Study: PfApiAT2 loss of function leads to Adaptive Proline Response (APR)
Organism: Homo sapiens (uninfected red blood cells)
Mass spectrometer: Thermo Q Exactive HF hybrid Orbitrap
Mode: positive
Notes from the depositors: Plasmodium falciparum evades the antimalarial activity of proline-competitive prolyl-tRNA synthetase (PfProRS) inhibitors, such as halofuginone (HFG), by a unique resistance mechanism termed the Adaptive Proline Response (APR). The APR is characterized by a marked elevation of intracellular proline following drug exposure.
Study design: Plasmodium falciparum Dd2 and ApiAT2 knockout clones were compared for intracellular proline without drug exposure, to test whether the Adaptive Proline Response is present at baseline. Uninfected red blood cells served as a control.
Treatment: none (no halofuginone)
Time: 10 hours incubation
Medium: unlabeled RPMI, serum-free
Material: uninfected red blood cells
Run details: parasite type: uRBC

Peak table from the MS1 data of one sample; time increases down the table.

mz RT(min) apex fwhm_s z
242.175 2.06 6.1e5 2 -
101.060 2.06 6.0e5 4 -
613.265 2.06 5.9e5 2 1
368.315 2.06 5.9e5 4 -
381.203 2.06 5.8e5 2 -
268.227 2.06 5.7e5 2 -
331.128 2.06 5.6e5 3 -
249.148 2.06 5.6e5 6 -
154.086 2.06 5.5e5 3 -
294.242 2.06 5.2e5 2 -
115.076 2.06 4.9e5 7 -
350.305 2.06 4.7e5 4 1
233.153 2.06 4.6e5 4 -
237.148 2.06 4.2e5 6 -
258.206 2.06 4.1e5 2 -
673.285 2.06 4.0e5 5 1
209.117 2.06 4.0e5 7 -
349.200 2.06 3.7e5 3 -
482.228 2.06 3.6e5 2 -
277.179 2.06 3.6e5 5 -
223.133 2.06 3.5e5 5 -
494.192 2.06 3.5e5 8 -
272.221 2.06 3.2e5 2 -
165.127 2.06 3.2e5 4 -
323.185 2.06 3.0e5 4 -
239.200 2.06 2.9e5 2 -
295.226 2.06 2.9e5 2 -
317.113 2.06 2.8e5 3 -
373.139 2.06 2.6e5 2 -
279.180 2.06 2.6e5 2 -
335.279 2.06 2.5e5 2 -
241.143 2.06 2.5e5 6 -
317.210 2.06 2.5e5 4 -
235.133 2.06 2.5e5 6 -
319.226 2.06 2.4e5 4 -
99.081 2.06 2.4e5 2 -
389.134 2.06 2.4e5 5 -
450.202 2.06 2.4e5 4 -
440.357 2.06 2.2e5 2 -
363.253 2.06 2.2e5 3 -
583.254 2.06 2.2e5 2 -
258.097 2.06 2.1e5 3 -
279.093 2.06 2.1e5 2 -
258.242 2.06 2.1e5 2 -
396.331 2.06 2.1e5 2 -
309.205 2.06 2.0e6 3 1
345.226 2.06 2.0e6 2 1
482.405 2.06 1.8e6 2 1
333.144 2.06 1.6e6 2 1
296.258 2.06 1.5e6 2 1
179.143 2.06 1.3e6 2 -
488.358 2.06 1.2e6 2 1
444.331 2.06 1.0e6 2 1
312.253 2.06 9.9e5 2 1
526.431 2.06 9.1e5 2 1
198.053 2.06 8.9e5 2 -
254.211 2.06 8.6e5 2 -
372.347 2.06 8.3e5 2 1
190.957 2.06 7.5e5 2 -
328.320 2.06 7.2e5 2 1
229.180 2.06 6.3e5 2 -
300.289 2.06 5.8e5 2 -
133.101 2.06 5.8e5 3 -
183.078 2.06 5.8e5 2 -
169.122 2.06 5.5e5 3 -
363.310 2.06 5.4e5 2 -
362.253 2.06 5.4e5 2 -
452.394 2.06 4.9e5 3 1
151.148 2.06 4.6e5 2 -
496.420 2.06 4.3e5 2 -
172.169 2.06 4.2e5 2 -
333.205 2.06 3.6e5 4 -
129.091 2.06 3.5e5 3 -
645.291 2.06 3.4e5 2 -
570.457 2.06 3.4e5 2 -
419.279 2.06 3.3e5 3 -
313.118 2.06 3.1e5 3 -
229.193 2.06 3.0e5 2 -
458.347 2.06 2.9e5 2 -
581.239 2.06 2.8e5 2 -
210.112 2.06 2.8e5 2 -
359.123 2.06 2.7e5 3 -
221.153 2.06 2.7e5 3 -
163.148 2.06 2.7e5 3 -
97.101 2.06 2.6e5 2 -
310.237 2.06 2.5e5 2 -
377.134 2.06 2.5e5 2 -
325.200 2.06 2.3e5 4 -
239.164 2.06 2.2e5 7 -
270.242 2.06 2.2e5 2 -
311.221 2.06 2.1e5 3 -
329.232 2.06 2.1e5 3 -
433.258 2.06 2.1e5 3 -
438.378 2.07 1.8e6 2 1
200.164 2.07 1.6e6 2 1
468.389 2.07 1.5e6 2 1
147.931 2.07 1.5e6 2 -
424.363 2.07 1.5e6 2 1
197.154 2.07 1.4e6 2 1
149.931 2.07 1.2e6 2 -
532.384 2.07 9.5e5 2 1
188.957 2.07 8.5e5 2 -
184.133 2.07 8.5e5 2 -
212.092 2.07 8.4e5 4 -
295.190 2.07 6.9e5 3 1
172.133 2.07 6.1e5 3 -
256.096 2.07 6.0e5 2 -
137.096 2.07 4.4e5 6 -
377.170 2.07 4.4e5 2 -
107.086 2.07 3.8e5 6 -
215.164 2.07 3.8e5 2 -
183.138 2.07 3.4e5 2 -
293.174 2.07 3.2e5 6 -
496.208 2.07 3.2e5 2 -
230.102 2.07 2.9e5 3 -
185.117 2.07 2.7e5 4 -
502.373 2.07 2.7e5 2 -
594.472 2.07 2.6e5 2 -
105.070 2.07 2.5e5 3 -
153.054 2.07 2.5e5 3 -
149.132 2.07 2.5e5 3 -
313.237 2.07 2.4e5 3 -
135.080 2.07 2.3e5 5 -
273.184 2.07 2.3e5 2 -
195.088 2.07 2.1e5 3 -
361.236 2.07 2.1e5 4 -
397.382 2.07 2.3e6 2 1
109.101 2.07 1.1e6 3 -
167.107 2.07 1.1e6 6 1
361.139 2.07 1.0e6 3 1
212.164 2.07 9.8e5 2 -
212.172 2.07 9.0e5 2 -
161.132 2.07 7.7e5 3 -
700.571 2.07 7.4e5 3 1
198.149 2.07 7.1e5 2 -
512.416 2.07 6.6e5 2 1
682.560 2.07 5.7e5 2 1
119.086 2.07 5.6e5 3 -
186.149 2.07 5.5e5 2 -
111.081 2.07 5.4e5 4 -
151.112 2.07 5.4e5 3 -
127.075 2.07 5.2e5 4 -
147.117 2.07 5.0e5 3 -
576.410 2.07 4.9e5 2 1
528.234 2.07 4.9e5 3 -
195.138 2.07 4.9e5 4 -
85.065 2.07 4.9e5 3 -
240.196 2.07 4.6e5 2 -
353.231 2.07 4.5e5 2 -
125.096 2.07 4.5e5 7 -
181.159 2.07 4.1e5 2 -
149.096 2.07 4.0e5 6 -
81.070 2.07 3.9e5 3 -
347.242 2.07 3.9e5 2 -
139.112 2.07 3.8e5 6 -
230.175 2.07 3.8e5 2 -
123.117 2.07 3.5e5 3 -
269.174 2.07 3.5e5 8 -
540.447 2.07 2.9e5 2 -
95.049 2.07 2.9e5 5 -
360.060 2.07 2.7e5 2 -
353.214 2.07 2.7e5 2 -
421.351 2.07 2.6e5 2 -
279.195 2.07 2.6e5 4 -
383.366 2.07 2.6e5 2 -
407.336 2.07 2.6e5 2 -
293.210 2.07 2.5e5 3 -
311.185 2.07 2.5e5 4 -
182.081 2.07 2.4e5 3 -
379.247 2.07 2.4e5 2 -
208.169 2.07 2.4e5 2 -
435.274 2.07 2.4e5 3 -
83.086 2.07 2.4e5 2 -
219.138 2.07 2.3e5 3 -
307.190 2.07 2.2e5 6 -
151.075 2.07 2.1e5 7 -
383.330 2.07 2.1e5 2 -
242.211 2.08 2.3e6 2 1
211.133 2.08 1.8e6 4 1
369.351 2.08 1.6e6 4 1
251.164 2.08 1.4e6 4 1
207.159 2.08 1.0e6 3 -
153.091 2.08 8.2e5 4 -
335.221 2.08 5.7e5 4 -
227.212 2.08 5.2e5 2 -
229.143 2.08 4.0e5 9 -
395.366 2.08 3.6e5 2 -
186.212 2.08 3.3e5 1 -
249.185 2.08 2.7e5 8 -
675.675 2.08 2.7e5 3 -
210.185 2.08 2.7e5 2 -
89.060 2.08 2.5e5 10 -
285.169 2.08 2.4e5 4 -
177.127 2.08 2.3e5 7 -
245.138 2.08 2.2e5 4 -
104.107 2.08 2.1e5 6 -
245.174 2.08 2.1e5 2 -
184.073 2.08 3.3e5 2 -
83.060 2.08 3.1e5 7 -
199.169 2.08 2.7e5 3 -
